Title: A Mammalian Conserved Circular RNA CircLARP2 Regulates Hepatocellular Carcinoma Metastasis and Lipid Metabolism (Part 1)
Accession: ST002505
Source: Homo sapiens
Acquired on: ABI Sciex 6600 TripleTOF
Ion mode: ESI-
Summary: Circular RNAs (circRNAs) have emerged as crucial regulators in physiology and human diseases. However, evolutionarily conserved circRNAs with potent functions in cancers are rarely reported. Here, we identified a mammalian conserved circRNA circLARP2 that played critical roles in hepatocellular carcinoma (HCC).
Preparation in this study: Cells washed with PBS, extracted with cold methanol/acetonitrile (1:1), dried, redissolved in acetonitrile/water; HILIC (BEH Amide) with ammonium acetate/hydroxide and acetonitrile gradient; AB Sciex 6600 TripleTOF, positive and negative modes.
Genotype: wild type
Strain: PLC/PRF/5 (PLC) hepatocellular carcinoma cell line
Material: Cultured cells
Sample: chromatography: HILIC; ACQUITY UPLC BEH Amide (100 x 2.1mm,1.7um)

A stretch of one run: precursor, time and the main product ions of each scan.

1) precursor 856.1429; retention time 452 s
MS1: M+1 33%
mass/charge	323.028	403.000	532.111	565.044	566.036	606.092	614.127	727.108	768.114	769.115	812.157	856.149
INTENSITY	22	4	3	100	4	3	4	5	16	3	3	72

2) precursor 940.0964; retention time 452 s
mass/charge	272.971	323.031	384.978	565.041	593.035	611.049	612.036	634.079	672.995	727.086	768.118	856.141	857.153	922.060	937.080	937.145	940.094
INTENSITY	1	1	1	2	1	6	1	1	1	1	1	1	1	1	1	1	100

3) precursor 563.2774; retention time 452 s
mass/charge	78.957	96.968	111.021	158.926	176.933	211.000	220.984	238.889	238.996	241.016	272.955	305.013	323.033	338.985	384.984	402.995	464.938	482.954
INTENSITY	14	10	13	100	33	5	5	36	8	13	35	8	43	10	72	45	13	10

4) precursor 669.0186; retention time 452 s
mass/charge	78.963	241.020	312.946	323.028	344.982	360.966	384.970	408.994	423.985	424.961	424.978	426.973	427.002	568.057	573.025	587.045	609.018	669.013
INTENSITY	10	14	10	96	10	10	14	24	14	24	19	14	24	14	100	43	36	90

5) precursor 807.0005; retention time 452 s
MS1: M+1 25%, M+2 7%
mass/charge	402.992	482.957
INTENSITY	100	4

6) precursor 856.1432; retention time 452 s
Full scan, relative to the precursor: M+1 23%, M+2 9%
mass/charge	323.023	402.989	403.991	482.961	565.037	566.056	806.980	856.141
INTENSITY	6	100	2	4	46	4	2	37

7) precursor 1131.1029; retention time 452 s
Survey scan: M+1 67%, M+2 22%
mass/charge	402.986	565.044	566.046	727.108	889.072	969.045	1131.095
INTENSITY	4	100	5	4	3	19	47

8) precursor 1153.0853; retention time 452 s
mass/charge	323.021	402.995	565.047	566.060	666.994	667.019	727.101	749.031	828.998	829.035	889.059	911.085	969.028	969.063	991.052	1131.081	1131.114	1153.081
INTENSITY	2	2	37	2	1	2	2	1	1	2	1	13	2	2	11	3	2	100

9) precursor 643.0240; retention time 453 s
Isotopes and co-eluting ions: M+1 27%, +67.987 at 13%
mass/charge	78.959	238.893	272.957	318.990	323.021	364.983	382.993	383.994	384.986	400.997	402.013	444.951	588.959	588.990	607.008	625.007	629.042	643.015
INTENSITY	4	6	6	7	33	21	100	4	13	19	4	4	10	22	18	21	11	32

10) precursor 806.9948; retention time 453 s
mass/charge	402.991	482.954	806.987
INTENSITY	100	3	2

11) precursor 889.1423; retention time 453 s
mass/charge	402.997	403.985	482.960	565.047	566.049	806.991	889.146
INTENSITY	100	2	5	17	3	2	53

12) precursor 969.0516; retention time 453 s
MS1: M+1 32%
mass/charge	323.031	403.000	565.043	566.046	806.999	969.044
INTENSITY	5	14	100	5	4	11

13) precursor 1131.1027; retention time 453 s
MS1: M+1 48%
mass/charge	402.986	565.043	566.053	727.096	889.088	969.040	1131.099
INTENSITY	3	100	4	4	3	14	42

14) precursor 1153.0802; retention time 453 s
mass/charge	323.010	402.991	563.271	565.040	566.043	587.017	666.986	667.008	727.089	727.115	807.007	828.957	829.042	911.050	969.049	991.029	1131.061	1131.113
INTENSITY	2	2	3	100	4	2	4	2	3	4	2	2	4	30	9	28	4	12

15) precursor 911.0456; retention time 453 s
mass/charge	272.955	323.026	384.983	402.983	424.966	485.078	565.050	566.036	566.063	587.020	588.032	667.008	669.027	709.038	749.000	749.023	812.958	911.054
INTENSITY	2	3	14	5	2	3	45	3	3	70	6	5	6	18	6	7	3	100

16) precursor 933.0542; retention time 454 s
mass/charge	78.958	323.026	402.986	403.982	405.008	446.960	529.016	565.047	587.014	587.041	587.058	588.015	606.887	608.883	688.970	692.065	911.054	933.049
INTENSITY	3	5	5	3	5	3	3	42	23	13	5	3	5	5	11	5	11	100

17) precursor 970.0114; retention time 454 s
mass/charge	323.023	402.986	403.999	565.043	566.049	567.043	646.012	806.987	808.005
INTENSITY	3	17	14	85	100	5	2	2	11

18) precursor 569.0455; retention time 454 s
mass/charge	78.957	96.968	138.987	241.013	245.024	272.954	282.038	323.028	324.036	325.029	326.040	327.033	384.972	386.979	386.993	402.994	410.976	565.050
INTENSITY	10	5	5	18	5	5	5	80	32	100	41	37	7	5	5	7	7	12

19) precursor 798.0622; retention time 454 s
mass/charge	323.025	565.043	566.055	587.023	666.989	798.062
INTENSITY	10	100	4	23	8	3

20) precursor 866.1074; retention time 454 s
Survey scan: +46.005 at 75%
mass/charge	323.028	402.991	565.043	566.049
INTENSITY	5	5	100	4

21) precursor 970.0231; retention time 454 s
mass/charge	323.033	402.985	403.993	565.036	566.042	567.042	728.013	806.982	807.981
INTENSITY	5	26	12	85	100	6	3	3	9

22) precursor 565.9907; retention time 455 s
mass/charge	78.958	96.971	211.000	241.009	242.013	320.975	321.978	323.028	324.026	384.978	385.985	403.999
INTENSITY	7	3	2	7	3	4	2	100	98	6	7	2

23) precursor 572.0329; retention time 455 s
mass/charge	78.955	241.013	242.013	323.023	324.026	384.978	385.985	566.035
INTENSITY	6	7	2	67	100	3	5	38

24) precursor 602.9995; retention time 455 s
mass/charge	78.959	158.925	272.957	280.022	282.038	298.034	300.048	323.025	324.026	359.983	361.996	380.004	381.989	384.983	402.980	560.001	566.039	602.995
INTENSITY	11	35	11	37	42	11	11	47	21	33	11	100	11	92	34	11	15	55

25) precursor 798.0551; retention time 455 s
mass/charge	323.028	380.015	384.980	565.046	566.055	587.023	603.078	604.048	666.978
INTENSITY	5	4	4	100	6	27	3	6	4

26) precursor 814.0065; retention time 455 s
mass/charge	323.008	323.028	323.043	384.967	402.968	489.951	490.944	520.890	538.857	565.046	569.903	587.010	587.027	602.992	603.006	666.949	682.901	682.934
INTENSITY	5	11	11	5	5	43	38	5	5	100	11	11	5	5	5	5	16	36

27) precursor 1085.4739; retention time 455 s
mass/charge	402.988	489.936	490.950	565.050	591.560	597.704	663.380	667.991	698.396	778.385	778.424	874.138	1049.490	1067.470	1067.521	1068.480	1082.068	1082.100
INTENSITY	7	7	7	21	7	7	7	7	14	7	7	14	14	100	53	14	14	14

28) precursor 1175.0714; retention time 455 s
mass/charge	402.991	565.020	565.056	566.072	688.948	688.981	850.938	851.020	932.988	933.048	933.100	1013.005	1067.410	1067.484	1085.422	1085.487	1086.491	1175.060
INTENSITY	1	1	2	1	1	1	1	1	2	8	1	5	1	2	2	9	2	100

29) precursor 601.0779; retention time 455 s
mass/charge	78.962	96.012	128.033	300.045	301.056	380.005
INTENSITY	5	3	3	100	3	3

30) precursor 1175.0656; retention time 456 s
mass/charge	158.924	262.008	272.953	280.028	282.039	298.030	300.050	359.992	380.008	384.985	402.987	565.042	604.057	605.069	605.083	933.052	1013.040	1175.078
INTENSITY	3	2	2	5	2	2	2	3	2	13	4	3	33	3	2	9	9	100

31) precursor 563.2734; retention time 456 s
mass/charge	78.957	96.971	111.020	158.926	176.930	211.000	238.896	238.990	241.007	272.958	305.023	318.956	321.045	323.024	338.988	384.979	402.992	464.960
INTENSITY	14	36	7	18	14	7	14	7	18	11	11	14	11	100	14	43	43	14

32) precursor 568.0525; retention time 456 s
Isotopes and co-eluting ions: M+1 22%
mass/charge	78.961	96.968	158.929	210.996	241.005	272.948	282.042	323.029	323.992	324.030	325.037	326.034	385.983	386.992	387.993	403.001	406.005	568.048
INTENSITY	17	5	4	3	3	4	3	44	4	75	46	87	5	6	5	4	4	100

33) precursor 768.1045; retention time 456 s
mass/charge	259.026	300.054	323.032	346.046	384.985	402.987	403.057	444.093	485.082	524.448	526.103	526.138	565.042	606.079	607.052	727.095	728.095	728.114
INTENSITY	22	17	98	9	13	28	13	28	22	9	28	9	56	74	9	100	13	9

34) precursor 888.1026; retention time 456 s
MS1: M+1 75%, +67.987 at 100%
mass/charge	300.050	323.021	384.987	402.990	444.093	482.971	483.959	483.987	565.035	566.061	587.022	587.049	606.076	727.102	728.110	768.119	768.162	879.371
INTENSITY	6	14	3	9	3	3	6	3	100	6	11	6	6	23	6	14	6	6

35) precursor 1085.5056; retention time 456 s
mass/charge	323.021	565.008	565.045	565.058	587.008	597.407	727.057	728.046	768.123	768.143	888.089	889.161	970.521	1067.501	1068.475	1068.516	1082.072	1085.495
INTENSITY	1	1	13	2	1	1	1	1	2	1	2	2	2	8	2	2	2	100

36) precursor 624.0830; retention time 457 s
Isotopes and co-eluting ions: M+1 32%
mass/charge	78.959	96.971	300.047	323.024	324.035
INTENSITY	5	2	100	87	4

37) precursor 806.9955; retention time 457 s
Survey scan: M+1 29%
mass/charge	300.047	323.026	402.995	403.997	482.958	806.988
INTENSITY	3	2	100	3	6	5

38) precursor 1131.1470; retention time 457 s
mass/charge	403.003	565.041	566.047	727.101	806.984	889.093	969.050	970.039
INTENSITY	15	100	7	4	3	5	34	3

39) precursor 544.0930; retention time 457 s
mass/charge	62.965	78.961	96.968	111.020	138.984	150.984	164.027	171.980	176.933	192.991	198.995	210.996	241.018	285.065	300.047	320.974	323.021	431.988
INTENSITY	3	68	44	10	10	8	3	3	5	5	3	5	5	3	100	3	5	3

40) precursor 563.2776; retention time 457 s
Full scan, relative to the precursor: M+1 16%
mass/charge	78.958	96.968	111.017	158.924	176.937	210.996	211.012	238.994	241.009	300.044	320.984	321.044	323.034	324.030	338.982	384.981	403.000	464.959
INTENSITY	21	53	17	27	8	8	8	8	68	17	13	13	95	13	21	38	100	13

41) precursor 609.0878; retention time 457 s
mass/charge	78.958	96.969	199.003	282.044	283.033	300.052	301.053	365.005	379.999	382.949	384.976	385.975	385.994	386.972	387.981	406.002	565.983	573.035
INTENSITY	5	3	3	8	3	100	3	3	3	3	3	3	3	6	5	3	5	3

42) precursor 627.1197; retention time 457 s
mass/charge	78.959	96.969	282.037	285.072	300.044	303.082	322.022	323.026	324.024	324.035	325.034	384.984	609.081
INTENSITY	4	4	3	4	9	7	3	100	3	3	3	3	5

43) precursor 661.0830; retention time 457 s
mass/charge	96.968	300.044	303.085	313.038	323.029	323.989	341.995	360.013	421.951	421.968	439.980	457.989	527.060	540.020	540.072	625.053	643.052	661.085
INTENSITY	11	39	11	11	69	11	11	17	11	17	43	17	17	17	28	81	100	77

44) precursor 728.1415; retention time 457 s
mass/charge	259.018	260.012	260.019	323.021	324.032	325.024	384.976	385.983	402.989	403.057	403.091	403.983	485.079	486.085	565.034	566.064	567.054	630.024
INTENSITY	42	12	16	100	80	8	8	8	16	12	8	12	28	39	16	68	12	12

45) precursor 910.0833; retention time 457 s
mass/charge	259.014	300.037	323.019	323.031	324.012	402.986	403.983	424.964	565.041	566.044	587.028	688.983	706.979	728.087	728.125	749.012	809.029	892.033
INTENSITY	8	16	8	8	8	8	8	8	41	16	100	78	16	61	25	25	16	16

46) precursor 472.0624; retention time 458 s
mass/charge	78.958	96.967	97.015	128.035	129.035	156.932	199.001	250.921	282.034	299.108	300.049	301.045	323.996	342.003	360.010	417.971	435.981	453.998
INTENSITY	45	7	3	3	2	2	4	2	2	2	100	3	3	7	2	2	3	4

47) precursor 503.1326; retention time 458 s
mass/charge	78.957	96.965	101.024	111.017	128.035	180.974	180.986	241.007	259.021	264.020	280.018	282.036	299.117	300.047	323.026	467.076	485.084	503.134
INTENSITY	12	9	3	3	3	3	6	3	3	3	3	25	3	39	9	6	15	100

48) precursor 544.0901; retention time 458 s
mass/charge	78.957	96.972	158.920	199.003	241.007	243.018	259.025	282.034	299.108	300.049	301.043	313.040	320.963	323.023	338.972	446.936	503.112	503.140
INTENSITY	6	8	2	6	8	2	2	4	2	100	2	2	2	2	2	2	6	6

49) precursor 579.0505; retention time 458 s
mass/charge	78.958	96.969	158.929	176.927	241.009	254.946	255.952	300.032	300.047	301.038	312.941	320.023	323.028	338.977	346.042	384.970	384.987	448.006
INTENSITY	24	24	12	12	24	24	12	24	100	12	12	12	24	12	12	24	37	49

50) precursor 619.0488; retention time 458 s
mass/charge	78.961	158.926	176.929	272.955	277.026	295.034	296.039	300.037	300.054	313.018	313.035	323.028	375.000	384.984	385.009	397.958	402.986	402.997
INTENSITY	25	50	25	25	25	50	25	25	25	25	100	75	75	100	50	50	75	50

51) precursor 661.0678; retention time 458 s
mass/charge	300.044	314.058	323.023	323.994	341.992	346.058	360.008	380.023	421.968	439.980	457.980	527.073	540.049	619.067	625.053	643.055	644.067	661.070
INTENSITY	73	5	8	5	5	5	10	5	13	30	8	13	13	8	48	100	8	81

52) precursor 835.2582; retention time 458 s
mass/charge	290.093	300.037	461.095	527.079	624.084	625.042	643.076	661.063	704.959	722.954	722.996	832.627	832.696
INTENSITY	100	17	17	17	17	17	17	17	25	17	17	17	25

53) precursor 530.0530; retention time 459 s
mass/charge	78.958	96.968	211.004	229.014	282.041	300.047	301.050	503.128
INTENSITY	8	7	3	4	4	100	3	8

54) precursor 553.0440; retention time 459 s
mass/charge	78.958	96.971	198.997	211.002	229.016	280.015	300.044	303.067	322.022	323.023	324.019	324.039	385.949	455.056	503.124
INTENSITY	10	15	2	7	12	5	34	2	5	100	2	5	2	2	5

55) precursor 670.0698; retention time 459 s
mass/charge	323.031	324.029	346.061	402.997	574.038
INTENSITY	100	3	17	3	3

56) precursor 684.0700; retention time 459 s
mass/charge	78.958	300.044	323.031	346.053	346.071	360.010	383.010	384.976	384.995	402.983	444.951	462.961	480.971	532.030	550.051	648.032	649.034	666.033
INTENSITY	8	39	76	20	12	8	22	12	8	8	26	20	12	12	16	100	12	50

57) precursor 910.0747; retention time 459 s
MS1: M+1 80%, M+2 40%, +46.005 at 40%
mass/charge	300.054	323.018	382.982	540.036	565.044	587.024	666.043	688.916	688.971	689.997	706.986	707.001	832.639	835.273	836.268	836.292	836.329	910.063
INTENSITY	4	2	2	2	4	5	2	2	21	4	4	2	2	43	5	5	4	100

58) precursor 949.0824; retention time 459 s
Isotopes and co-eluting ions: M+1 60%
mass/charge	587.021	587.058	611.021	624.976	643.066	648.014	648.082	704.933	727.965	728.003	835.236	835.285	836.280	910.046	910.076	910.110	911.076	949.085
INTENSITY	4	4	4	4	17	4	4	9	4	9	4	58	9	9	9	4	4	100

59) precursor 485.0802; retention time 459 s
mass/charge	78.962	96.971	111.015	171.006	180.995	211.000	241.003	259.018	300.044	313.038	323.023	346.050	365.037	442.066	442.093	462.097	467.076	485.075
INTENSITY	18	9	3	3	4	5	26	5	5	4	46	4	7	4	5	6	7	100

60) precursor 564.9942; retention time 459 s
mass/charge	78.958	241.009	320.973	323.026	384.984	402.997
INTENSITY	3	2	3	100	6	3

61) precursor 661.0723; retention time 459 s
mass/charge	78.958	96.969	271.052	282.048	300.049	313.040	314.046	323.031	346.045	360.013	421.962	421.988	439.983	527.076	565.044	625.057	643.055	661.074
INTENSITY	6	6	13	6	91	6	6	29	13	16	18	10	17	22	16	86	100	48

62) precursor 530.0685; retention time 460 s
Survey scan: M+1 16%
mass/charge	78.961	96.968	198.997	211.006	229.014	300.049	323.031	503.124	526.102
INTENSITY	6	9	4	3	6	100	3	4	7

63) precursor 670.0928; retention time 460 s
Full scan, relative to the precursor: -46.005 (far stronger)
mass/charge	300.044	323.026	324.032	346.050	347.052
INTENSITY	33	100	4	16	2

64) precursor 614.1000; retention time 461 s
mass/charge	78.961	96.971	138.980	199.003	271.059	300.051	313.040	314.048	322.052	323.023	324.037	346.053	438.137	526.108
INTENSITY	5	18	3	5	3	30	100	5	5	16	12	3	3	18

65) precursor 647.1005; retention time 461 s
mass/charge	78.959	96.971	198.999	282.036	300.046	301.045	313.043	323.031	324.034	346.055
INTENSITY	3	3	4	4	100	2	4	66	3	29

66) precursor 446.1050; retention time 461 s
mass/charge	78.957	96.969	128.036	178.873	178.886	179.887	180.908	180.991	181.069	202.085	225.013	243.027	282.036	285.039	300.046	345.055	428.086	446.099
INTENSITY	30	21	4	2	4	2	2	6	2	2	100	34	9	4	6	14	5	62

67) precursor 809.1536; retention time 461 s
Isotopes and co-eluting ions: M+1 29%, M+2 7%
mass/charge	96.971	198.997	300.046	301.050	380.021	809.156
INTENSITY	4	3	100	2	2	63

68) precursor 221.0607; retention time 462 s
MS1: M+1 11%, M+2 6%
mass/charge	59.016	78.958	87.008	120.014
INTENSITY	25	100	25	25

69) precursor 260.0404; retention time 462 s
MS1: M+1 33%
mass/charge	41.999	42.032	78.961	85.029	88.040	96.967	100.043	101.026	110.064	115.002	126.052	132.032	145.094
INTENSITY	50	25	75	75	50	25	100	25	25	25	50	75	25

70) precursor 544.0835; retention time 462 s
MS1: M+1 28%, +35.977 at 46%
mass/charge	78.958	96.973	198.999	241.000	241.013	243.027	282.041	300.046	320.986	322.042	338.979	429.203	432.020	536.062
INTENSITY	6	6	11	3	7	4	6	100	3	11	3	3	3	4

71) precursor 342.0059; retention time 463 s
mass/charge	78.958	96.009	96.971	113.032	114.997	116.922	132.029	155.052	156.935	168.028	171.010	178.880
INTENSITY	100	80	40	20	40	20	20	100	60	40	20	40

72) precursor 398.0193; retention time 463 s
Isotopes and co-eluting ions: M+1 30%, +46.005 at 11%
mass/charge	78.959	96.961	113.024	115.055	128.038	132.028	138.982	143.038	176.881	176.894	179.053	184.063	198.999	209.006	226.072	226.085	244.084	300.046
INTENSITY	90	100	13	13	6	13	6	6	6	19	6	6	35	6	6	13	6	91

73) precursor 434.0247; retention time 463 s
mass/charge	78.961	96.958	96.968	113.020	128.036	131.033	138.970	138.980	157.016	167.046	175.017	198.997	211.000	213.009	243.033	280.008	300.049	323.026
INTENSITY	79	32	43	6	13	13	6	6	19	6	6	19	6	6	13	13	100	40

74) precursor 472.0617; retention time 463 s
mass/charge	78.957	96.968	156.932	199.003	250.914	264.033	282.036	282.050	300.049	302.048	342.002	417.977	435.980	453.998
INTENSITY	23	20	4	8	4	3	4	3	100	3	3	4	3	3
